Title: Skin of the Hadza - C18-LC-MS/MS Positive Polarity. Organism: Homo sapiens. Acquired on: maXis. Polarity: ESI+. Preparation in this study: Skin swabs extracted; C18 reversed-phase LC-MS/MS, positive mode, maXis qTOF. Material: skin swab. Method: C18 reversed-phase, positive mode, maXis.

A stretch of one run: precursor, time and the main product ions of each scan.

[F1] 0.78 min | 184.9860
m/z (Th)  intensity
117.979  999
125.986  639
128.950  549
139.984  739
142.090  849
143.965  679
144.984  569
161.972  899
163.052  769
181.953  589

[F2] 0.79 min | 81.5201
m/z (Th)  intensity
79.017  999

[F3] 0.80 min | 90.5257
m/z (Th)  intensity
79.019  413
88.026  482
88.521  372
90.528  999

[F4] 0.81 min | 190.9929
m/z (Th)  intensity
105.976  162
108.940  142
116.967  145
126.995  164
130.092  162
137.054  145
139.983  187
144.968  182
167.977  999
168.980  326

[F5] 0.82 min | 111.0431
m/z (Th)  intensity
84.964  119
87.004  144
88.024  385
89.006  169
97.030  205
99.014  273
99.991  129
100.033  190
109.033  244
111.043  999

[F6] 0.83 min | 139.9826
m/z (Th)  intensity
80.944  166
97.960  188
98.956  156
109.044  154
116.965  385
118.044  183
121.977  164
122.021  132
129.024  130
139.982  999

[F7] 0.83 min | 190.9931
m/z (Th)  intensity
105.975  320
134.019  257
139.983  371
143.999  257
146.965  245
149.964  604
167.976  999
168.979  375
169.971  261
174.083  249

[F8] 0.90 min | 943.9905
m/z (Th)  intensity
581.369  435
582.818  335
723.819  288
787.972  276
811.315  276
814.529  282
831.102  282
891.008  276
936.896  276
943.997  999

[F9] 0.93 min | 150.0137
m/z (Th)  intensity
89.059  472
104.007  472
105.965  472
119.029  627
126.029  599
130.056  509
131.069  400
133.002  418
146.032  563
150.016  999

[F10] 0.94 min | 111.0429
m/z (Th)  intensity
87.005  127
88.022  330
91.029  167
91.046  127
97.010  123
97.028  304
99.012  238
100.013  161
100.035  122
111.046  999

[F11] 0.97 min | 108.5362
m/z (Th)  intensity
82.016  771
87.002  814
97.029  742
106.032  999

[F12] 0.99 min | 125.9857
m/z (Th)  intensity
81.071  616
83.058  616
84.960  999
88.952  336
98.918  476
107.089  486
112.953  383
113.963  420

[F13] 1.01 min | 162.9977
m/z (Th)  intensity
80.948  776
84.961  894
102.874  592
124.052  683
126.995  986
127.107  683
139.984  999
143.991  658
151.985  710
153.102  605

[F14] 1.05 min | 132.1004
m/z (Th)  intensity
86.058  521
86.099  739
87.099  554
88.011  445
113.064  402
113.962  999
115.005  521

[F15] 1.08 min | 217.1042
m/z (Th)  intensity
137.061  365
160.027  416
162.968  343
176.933  408
183.104  423
186.049  372
194.941  627
199.173  357
200.061  408
217.103  999

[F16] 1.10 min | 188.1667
m/z (Th)  intensity
88.953  639
97.989  559
130.124  619
141.964  599
143.997  999
147.974  679
159.964  559
159.994  619
166.015  599
170.150  539

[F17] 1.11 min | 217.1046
m/z (Th)  intensity
137.991  641
141.091  654
143.996  999
164.151  703
174.995  654
175.932  691
179.004  801
181.050  629
191.059  654
194.005  876

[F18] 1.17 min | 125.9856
m/z (Th)  intensity
84.960  999
91.005  165
97.029  436
107.948  338
109.063  263
110.977  466
115.025  398
124.032  413
124.048  346
125.987  330

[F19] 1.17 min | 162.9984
m/z (Th)  intensity
82.947  754
99.078  482
108.015  543
109.065  561
125.987  543
127.042  456
139.046  500
139.982  999
140.984  587
151.018  552

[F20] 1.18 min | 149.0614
m/z (Th)  intensity
84.958  561
88.015  806
94.075  631
105.960  911
121.035  999
130.009  894
131.073  929
132.006  631
139.981  719
149.061  754

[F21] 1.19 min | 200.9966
m/z (Th)  intensity
115.977  574
137.056  627
141.089  574
157.061  786
172.975  999
180.018  701
182.963  659
183.082  638
185.971  648
188.073  924

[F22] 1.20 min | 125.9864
m/z (Th)  intensity
83.085  760
84.958  999
109.063  456

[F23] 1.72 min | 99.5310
m/z (Th)  intensity
88.021  999
91.882  48

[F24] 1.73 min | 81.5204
m/z (Th)  intensity
77.053  73
79.017  999
79.380  235

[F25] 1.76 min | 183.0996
m/z (Th)  intensity
97.969  458
112.075  85
112.976  74
113.962  124
141.961  392
144.001  162
146.041  79
159.968  185
161.972  97
183.099  999

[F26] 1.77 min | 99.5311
m/z (Th)  intensity
76.046  79
88.022  856
88.035  349
89.038  475
97.029  999

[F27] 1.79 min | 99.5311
m/z (Th)  intensity
77.997  117
79.017  321
87.005  314
88.000  160
88.021  450
90.871  31
97.028  999

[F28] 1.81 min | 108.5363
m/z (Th)  intensity
97.017  999
100.007  307

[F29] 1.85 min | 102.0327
m/z (Th)  intensity
79.017  465
79.875  45
88.023  999
88.056  129
97.012  66
97.030  308
100.033  202

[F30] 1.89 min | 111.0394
m/z (Th)  intensity
87.003  690
88.022  373
96.011  571
97.030  516
99.013  872
106.034  999
109.040  484
111.043  721

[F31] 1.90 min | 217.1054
m/z (Th)  intensity
98.001  491
158.152  549
176.942  500
181.983  491
183.102  459
189.956  524
197.055  508
210.882  590
212.953  410
217.106  999

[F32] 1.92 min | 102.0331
m/z (Th)  intensity
79.016  814
79.954  71
80.102  82
81.039  189
84.957  82
88.023  999
91.043  221
97.030  628

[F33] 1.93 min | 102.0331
m/z (Th)  intensity
79.018  782
84.958  196
87.998  331
88.023  999
90.948  89
91.127  64
97.029  563
100.030  158
100.084  97

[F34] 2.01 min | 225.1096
m/z (Th)  intensity
109.065  732
116.964  760
154.075  858
167.046  873
179.033  873
181.029  788
185.039  901
186.060  858
198.026  999
207.153  817

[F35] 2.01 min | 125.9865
m/z (Th)  intensity
84.961  999
97.066  318
106.011  355
115.028  599

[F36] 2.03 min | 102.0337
m/z (Th)  intensity
79.018  733
84.959  119
88.023  999
91.028  108
97.025  272

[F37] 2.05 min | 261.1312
m/z (Th)  intensity
99.081  145
101.053  152
143.106  124
163.088  122
192.980  130
220.024  122
225.134  117
237.076  132
242.138  156
261.132  999

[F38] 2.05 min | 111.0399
m/z (Th)  intensity
79.015  51
82.018  294
83.049  213
87.002  238
88.023  299
97.028  751
99.015  999
100.011  365
109.035  325

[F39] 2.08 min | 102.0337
m/z (Th)  intensity
79.017  754
79.103  62
84.962  416
88.024  999
88.075  117
88.102  71
89.888  112
93.067  125
97.027  270
100.035  237

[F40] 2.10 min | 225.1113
m/z (Th)  intensity
97.989  326
121.068  359
139.037  298
145.084  309
147.873  354
159.972  314
191.010  511
204.078  326
206.176  337
225.112  999

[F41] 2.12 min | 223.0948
m/z (Th)  intensity
159.972  425
162.935  691
165.128  375
172.949  475
194.072  491
195.018  400
202.087  375
205.041  383
215.135  633
223.093  999

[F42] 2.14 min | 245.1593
m/z (Th)  intensity
85.040  999
86.099  702
98.985  603
132.038  603
173.080  673
184.134  653
185.130  781
204.060  564
204.930  870
214.086  732

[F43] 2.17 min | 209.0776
m/z (Th)  intensity
105.035  646
139.981  823
151.938  598
162.008  920
165.138  568
167.975  598
175.100  637
185.992  823
197.133  568
209.076  999

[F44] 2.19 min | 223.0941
m/z (Th)  intensity
83.047  262
134.944  230
139.042  190
168.045  219
189.127  262
204.052  219
206.119  244
207.122  216
220.780  190
223.096  999

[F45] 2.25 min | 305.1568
m/z (Th)  intensity
137.061  127
209.060  109
217.043  102
221.110  105
244.156  99
253.150  104
267.156  107
270.172  127
283.059  102
305.158  999

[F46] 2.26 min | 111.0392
m/z (Th)  intensity
79.015  519
87.005  480
88.022  464
93.073  338
99.012  999
99.078  94
109.033  535

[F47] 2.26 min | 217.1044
m/z (Th)  intensity
87.051  480
102.053  357
108.089  307
139.105  301
158.085  285
176.932  352
194.088  407
194.962  329
199.092  268
217.104  999

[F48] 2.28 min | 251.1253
m/z (Th)  intensity
83.023  218
119.048  246
137.077  194
163.044  194
176.067  198
177.147  238
188.138  341
229.063  321
249.124  238
251.127  999

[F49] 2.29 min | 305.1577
m/z (Th)  intensity
97.104  655
103.038  792
137.061  999
169.047  689
181.977  620
182.004  723
211.997  678
238.090  930
251.057  655
305.161  907

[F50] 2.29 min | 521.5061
m/z (Th)  intensity
137.921  367
235.294  374
264.017  419
360.929  387
371.153  425
404.497  412
451.496  406
478.177  425
498.492  999
498.523  380

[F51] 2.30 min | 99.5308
m/z (Th)  intensity
77.999  362
79.018  621
88.021  999
90.946  354
96.011  409
97.027  338

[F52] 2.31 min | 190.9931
m/z (Th)  intensity
114.956  200
119.050  164
126.004  200
139.982  174
155.111  258
161.035  169
166.981  193
167.018  211
167.978  999
168.977  237

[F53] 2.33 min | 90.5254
m/z (Th)  intensity
76.515  395
79.019  999
82.539  419
88.023  975
88.527  604

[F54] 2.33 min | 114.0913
m/z (Th)  intensity
90.670  44
92.715  15
93.511  174
98.139  44
102.512  160
103.506  201
114.090  999

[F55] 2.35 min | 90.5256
m/z (Th)  intensity
81.520  300
88.021  999
88.104  185
88.267  92
90.526  335

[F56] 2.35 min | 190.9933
m/z (Th)  intensity
87.044  143
98.964  101
116.966  88
130.086  106
148.975  112
149.965  195
167.978  999
168.974  194
169.968  88
173.117  97

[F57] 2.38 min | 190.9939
m/z (Th)  intensity
105.977  187
117.969  145
130.089  143
139.044  178
149.964  172
151.038  143
166.983  281
167.977  999
168.046  125
190.993  185

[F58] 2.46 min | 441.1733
m/z (Th)  intensity
83.096  624
127.109  528
162.058  538
259.094  528
285.100  624
359.688  615
379.121  615
386.113  538
397.066  567
441.179  999

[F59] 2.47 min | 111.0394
m/z (Th)  intensity
79.013  271
82.064  287
87.007  388
97.028  999
99.013  298
100.015  345
111.041  887

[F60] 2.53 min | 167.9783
m/z (Th)  intensity
84.961  221
120.976  158
136.048  154
139.980  198
140.002  151
147.062  186
149.969  214
156.068  158
166.077  184
167.977  999
